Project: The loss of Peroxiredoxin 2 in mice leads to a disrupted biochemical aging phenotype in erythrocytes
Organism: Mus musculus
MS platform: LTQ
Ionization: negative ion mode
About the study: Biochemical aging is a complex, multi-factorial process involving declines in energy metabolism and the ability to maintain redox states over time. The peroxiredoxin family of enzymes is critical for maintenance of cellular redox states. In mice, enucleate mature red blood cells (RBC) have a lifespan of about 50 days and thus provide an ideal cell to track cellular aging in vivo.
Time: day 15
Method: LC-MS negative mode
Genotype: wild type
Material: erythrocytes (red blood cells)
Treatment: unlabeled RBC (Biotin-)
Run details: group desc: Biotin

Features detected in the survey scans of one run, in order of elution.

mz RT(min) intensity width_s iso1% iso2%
379.0 6.55 9.6e2 2 - -
470.3 6.55 9.3e2 4 - -
302.2 6.55 1.0e3 18 - -
454.3 6.55 9.7e2 3 - -
496.7 6.56 1.3e3 2 - -
476.6 6.57 9.8e2 3 - -
365.0 6.57 9.3e2 7 - -
634.6 6.58 1.1e3 4 - -
459.5 6.58 1.1e3 3 - -
412.9 6.59 1.1e3 2 - -
262.2 6.59 9.9e2 10 - -
299.2 6.60 2.1e3 8 - -
379.5 6.60 1.2e3 4 - -
264.1 6.60 1.1e3 4 - -
307.2 6.60 9.3e2 5 - -
246.0 6.62 6.4e3 16 - -
263.1 6.62 1.0e3 2 - -
212.2 6.63 4.2e3 10 - -
234.2 6.65 1.1e3 5 - -
373.4 6.66 1.1e3 7 - -
275.8 6.67 9.2e2 3 - -
372.3 6.68 1.1e3 5 - -
350.2 6.68 9.3e2 7 - -
379.3 6.68 1.0e3 4 - -
288.1 6.69 9.3e2 7 - -
245.3 6.70 1.9e3 5 - -
315.5 6.70 1.6e3 7 - -
294.6 6.70 9.5e2 7 - -
338.5 6.71 1.0e3 6 - -
280.3 6.71 9.4e2 3 - -
328.8 6.78 1.3e3 5 - -
258.4 6.80 1.4e3 7 - -
314.8 6.81 1.2e3 10 - -
330.0 6.81 1.2e3 4 - -
294.5 6.81 9.5e2 4 - -
222.2 6.82 1.4e3 3 - -
236.7 6.82 1.2e3 5 - -
298.5 6.84 9.9e2 6 - -
240.1 6.87 9.6e2 6 - -
272.5 6.88 1.1e3 2 - -
372.4 6.89 1.0e3 5 - -
316.9 6.91 2.5e3 2 - -
328.8 6.91 1.1e3 10 - -
310.8 6.91 9.9e2 3 - -
294.6 6.96 9.4e2 5 - -
286.2 6.97 1.3e3 4 - -
263.0 6.98 1.1e3 6 - -
312.8 7.00 1.1e3 6 - -
194.3 7.00 2.4e3 3 - -
274.1 7.02 1.0e3 11 - -
350.8 7.03 1.1e3 4 - -
261.0 7.04 1.3e3 5 - -
372.7 7.05 1.3e3 2 - -
314.8 7.06 9.7e2 6 - -
287.8 7.07 1.6e3 4 - -
274.9 7.08 2.0e3 23 - -
120.4 7.10 4.8e3 16 - -
288.2 7.10 1.1e3 6 - -
302.0 7.11 9.3e2 5 - -
274.4 7.13 1.5e3 5 - -
314.2 7.13 1.2e3 14 - -
373.6 7.14 9.9e2 3 - -
315.5 7.17 1.0e3 11 - -
329.3 7.23 1.2e3 2 - -
266.3 7.23 9.8e2 2 - -
273.0 7.24 1.2e3 23 - -
316.5 7.25 2.0e3 19 - -
332.8 7.26 9.4e2 9 - -
274.1 7.33 1.6e3 8 - -
299.4 7.34 1.1e3 3 - -
240.1 7.34 1.0e3 5 - -
294.9 7.34 9.5e2 7 - -
285.5 7.35 1.2e3 3 - -
305.0 7.35 1.0e3 3 - -
333.6 7.37 9.2e2 5 - -
330.9 7.39 1.4e3 3 - -
299.2 7.39 1.4e3 20 - -
378.9 7.39 1.0e3 7 - -
314.7 7.40 9.7e2 6 - -
218.1 7.41 1.3e3 12 - -
